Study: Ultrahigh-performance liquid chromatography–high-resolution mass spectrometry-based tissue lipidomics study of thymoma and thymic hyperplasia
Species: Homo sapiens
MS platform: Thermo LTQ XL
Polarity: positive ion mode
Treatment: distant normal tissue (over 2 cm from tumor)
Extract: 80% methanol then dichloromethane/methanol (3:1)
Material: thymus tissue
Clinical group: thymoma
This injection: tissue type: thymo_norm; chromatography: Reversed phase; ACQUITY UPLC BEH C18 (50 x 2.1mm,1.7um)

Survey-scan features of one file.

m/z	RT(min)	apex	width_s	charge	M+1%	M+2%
903.858	17.02	1.6e4	9	-	-	-
196.745	17.02	1.1e4	9	-	-	-
212.446	17.02	8.8e3	8	-	-	-
933.864	17.02	8.1e3	9	-	-	-
320.974	17.02	7.1e3	6	-	-	-
198.788	17.02	5.8e3	10	-	-	-
102.981	17.04	6.4e4	10	-	-	-
848.818	17.04	4.8e4	7	-	-	-
198.705	17.04	3.0e4	5	-	-	-
900.615	17.04	2.1e4	7	3	118	-
198.710	17.04	2.0e4	9	-	-	-
577.484	17.04	1.8e4	9	-	-	-
944.822	17.04	1.8e4	8	-	-	-
959.880	17.04	1.8e4	4	-	-	-
875.970	17.04	1.7e4	6	-	-	-
869.699	17.04	1.7e4	10	-	-	-
827.708	17.04	1.6e4	14	1	68	-
198.698	17.04	1.3e4	9	-	-	-
103.316	17.05	4.9e4	12	-	-	-
921.726	17.05	4.1e4	11	1	64	-
856.774	17.05	2.7e4	5	1	60	-
881.743	17.05	2.2e4	13	-	-	-
360.361	17.05	1.1e4	15	-	-	-
865.757	17.05	8.9e3	11	-	-	-
162.148	17.05	7.9e3	11	-	-	-
853.724	17.07	4.9e4	13	-	-	-
951.819	17.07	3.7e4	4	-	-	-
172.096	17.07	7.6e3	5	-	-	-
141.113	17.08	1.0e4	12	-	-	-
806.758	17.08	8.2e3	3	-	-	-
103.092	17.10	3.3e4	8	-	-	-
180.080	17.10	3.6e3	7	-	-	-
978.845	17.11	2.2e4	7	1	76	-
105.872	17.11	1.1e4	5	-	-	-
171.185	17.11	8.8e3	7	-	-	-
228.196	17.11	6.3e3	10	-	-	-
598.574	17.11	4.7e3	8	-	-	-
143.081	17.11	3.9e3	8	-	-	-
832.775	17.11	3.8e3	7	-	-	-
112.075	17.13	8.6e3	11	-	-	-
941.833	17.13	7.9e3	7	-	-	-
857.697	17.13	7.6e3	6	1	40	-
100.075	17.13	7.3e3	7	-	-	-
832.736	17.13	4.4e3	6	-	-	-
180.101	17.13	4.1e3	7	-	-	-
758.219	17.13	3.6e3	6	-	-	-
980.860	17.14	4.1e4	7	1	73	25
942.844	17.14	3.0e4	7	1	66	-
893.752	17.14	2.2e4	6	1	71	-
841.723	17.14	1.7e4	7	1	54	-
870.753	17.14	9.2e3	10	-	-	-
815.709	17.14	8.9e3	7	-	-	-
883.711	17.14	7.6e3	6	1	49	-
100.111	17.14	6.9e3	8	-	-	-
750.731	17.14	6.8e3	6	-	-	-
173.201	17.14	3.6e3	5	-	-	-
867.738	17.16	2.5e4	5	1	44	-
250.972	17.16	8.3e3	5	-	-	-
940.829	17.16	8.2e3	8	-	-	-
133.104	17.16	7.6e3	7	-	-	-
124.038	17.16	6.7e3	7	-	-	-
236.112	17.16	6.6e3	7	-	-	-
922.781	17.16	5.9e3	8	-	-	-
151.096	17.16	5.6e3	6	-	-	-
830.728	17.16	5.3e3	6	-	-	-
793.707	17.16	5.3e3	6	-	-	-
132.065	17.16	4.6e3	7	-	-	-
143.154	17.16	4.5e3	6	-	-	-
301.140	17.16	4.2e3	5	-	-	-
238.094	17.16	3.6e3	6	-	-	-
324.216	17.17	5.5e4	9	1	16	-
436.340	17.17	3.5e4	8	1	22	-
853.804	17.17	3.4e4	8	-	-	-
708.508	17.17	6.2e3	9	1	58	-
829.725	17.17	6.2e3	5	-	-	-
909.807	17.17	5.1e3	5	-	-	-
531.348	17.17	5.0e3	7	-	-	-
839.770	17.17	4.9e3	7	-	-	-
464.371	17.17	3.9e3	7	-	-	-
516.423	17.19	6.1e3	8	-	-	-
187.126	17.22	6.1e3	9	-	-	-
882.757	17.25	7.7e4	11	1	28	11
876.868	17.25	4.9e4	6	1	59	25
103.540	17.25	4.8e4	11	-	-	-
902.887	17.25	3.7e4	7	1	64	30
876.700	17.25	3.5e4	5	1	73	-
904.790	17.25	2.9e4	9	-	-	-
876.912	17.25	2.7e4	7	1	52	-
876.670	17.25	2.6e4	7	1	78	-
902.704	17.25	2.4e4	5	1	59	-
877.863	17.25	2.1e4	8	1	59	-
902.949	17.25	2.0e4	7	-	-	-
902.916	17.25	1.9e4	9	-	-	-
902.690	17.25	1.4e4	8	-	-	-
603.467	17.25	1.2e4	8	-	-	-
889.823	17.25	1.1e4	7	-	-	-
219.328	17.25	8.7e3	5	-	-	-
103.205	17.27	7.4e4	7	-	-	-
880.812	17.27	6.0e4	8	1	29	-
897.727	17.27	4.0e4	10	1	67	26
103.316	17.27	3.8e4	6	-	-	-
219.454	17.27	1.9e4	6	-	-	-
877.933	17.27	1.8e4	8	-	-	-
225.957	17.27	1.5e4	8	-	-	-
876.561	17.27	1.4e4	4	1	86	-
930.887	17.27	1.3e4	8	-	-	-
946.840	17.27	1.3e4	9	-	-	-
944.843	17.27	1.3e4	6	-	-	-
943.839	17.27	1.2e4	6	-	-	-
903.025	17.27	1.1e4	6	-	-	-
794.796	17.27	1.1e4	6	-	-	-
877.090	17.27	9.8e3	8	2	132	-
885.786	17.27	9.6e3	5	-	-	-
902.569	17.27	9.1e3	5	-	-	-
910.818	17.27	7.0e3	6	-	-	-
923.742	17.28	4.2e4	10	1	61	19
283.741	17.28	4.1e4	8	-	-	-
219.203	17.28	3.7e4	7	2	22	-
877.720	17.28	3.4e4	7	1	33	-
225.707	17.28	2.6e4	7	2	29	-
903.874	17.28	2.5e4	9	-	-	-
198.707	17.28	2.1e4	10	-	-	-
429.228	17.28	1.8e4	9	-	-	-
877.644	17.28	1.5e4	4	-	-	-
965.759	17.28	1.5e4	6	-	-	-
876.601	17.28	1.5e4	5	3	197	-
618.087	17.28	1.4e4	9	-	-	-
877.959	17.28	1.3e4	5	-	-	-
920.824	17.28	1.3e4	8	1	80	-
961.896	17.28	1.3e4	8	-	-	-
241.442	17.28	1.2e4	7	-	-	-
212.699	17.28	1.2e4	6	-	-	-
222.419	17.28	9.6e3	6	-	-	-
603.491	17.28	9.3e3	10	-	-	-
315.353	17.28	9.2e3	6	-	-	-
1142.266	17.28	7.9e3	8	-	-	-
280.096	17.28	7.4e3	5	-	-	-
190.770	17.28	7.0e3	9	-	-	-
956.860	17.30	7.4e4	12	1	59	-
877.884	17.30	2.8e4	6	-	-	-
273.493	17.30	2.6e4	8	-	-	-
877.019	17.30	1.7e4	5	-	-	-
198.713	17.30	1.2e4	10	-	-	-
256.175	17.30	1.1e4	12	-	-	-
960.897	17.30	1.1e4	9	-	-	-
198.717	17.30	1.1e4	4	-	-	-
884.802	17.30	1.0e4	11	-	-	-
212.149	17.30	1.0e4	15	-	-	-
785.755	17.30	8.5e3	7	-	-	-
601.481	17.30	8.1e3	4	-	-	-
196.742	17.30	7.9e3	4	-	-	-
1111.634	17.30	7.6e3	6	-	-	-
852.827	17.30	7.6e3	4	-	-	-
524.460	17.30	7.1e3	9	-	-	-
100.761	17.30	5.9e3	6	-	-	-
858.789	17.31	4.6e4	6	1	76	18
196.824	17.31	2.3e4	11	-	-	-
198.709	17.31	2.2e4	5	-	-	-
794.829	17.31	1.6e4	4	-	-	-
871.714	17.31	1.3e4	9	1	68	-
933.783	17.31	9.6e3	12	-	-	-
905.789	17.31	9.3e3	10	-	-	-
186.043	17.31	9.0e3	17	-	-	-
603.451	17.31	8.6e3	6	-	-	-
855.740	17.33	4.9e4	8	1	64	-
832.773	17.33	2.5e4	5	1	55	-
196.826	17.33	1.9e4	17	-	-	-
854.794	17.33	1.8e4	7	-	-	-
930.803	17.33	1.1e4	3	-	-	-
502.290	17.33	9.7e3	5	-	-	-
885.809	17.33	9.5e3	4	1	80	-
829.724	17.33	9.4e3	8	1	76	-
166.086	17.33	6.1e3	14	-	-	-
304.299	17.33	5.1e3	7	-	-	-
980.861	17.34	1.2e4	8	-	-	-
784.751	17.36	1.4e4	7	-	-	-
982.876	17.37	1.3e4	7	-	-	-
896.769	17.37	1.3e4	11	-	-	-
983.880	17.39	1.4e4	6	-	-	-
860.805	17.39	1.3e4	9	1	80	-
478.290	17.39	1.2e4	6	-	-	-
942.844	17.39	9.0e3	10	-	-	-
981.863	17.39	7.1e3	9	-	-	-
700.525	17.39	6.4e3	4	-	-	-
808.772	17.39	6.3e3	9	-	-	-
925.799	17.39	5.1e3	9	-	-	-
944.860	17.40	2.8e4	9	1	60	-
870.755	17.40	1.0e4	7	-	-	-
843.738	17.40	5.2e3	6	1	84	-
152.070	17.40	4.6e3	16	-	-	-
194.117	17.40	4.2e3	15	-	-	-
895.769	17.42	1.3e4	6	-	-	-
834.789	17.42	1.2e4	9	-	-	-
869.754	17.42	9.9e3	7	-	-	-
778.761	17.44	7.3e3	7	-	-	-
198.700	17.44	7.1e3	8	-	-	-
198.698	17.47	3.6e3	7	-	-	-
100.650	17.48	6.0e4	3	-	-	-
196.820	17.48	1.1e4	5	-	-	-
984.892	17.50	1.1e4	11	1	57	-
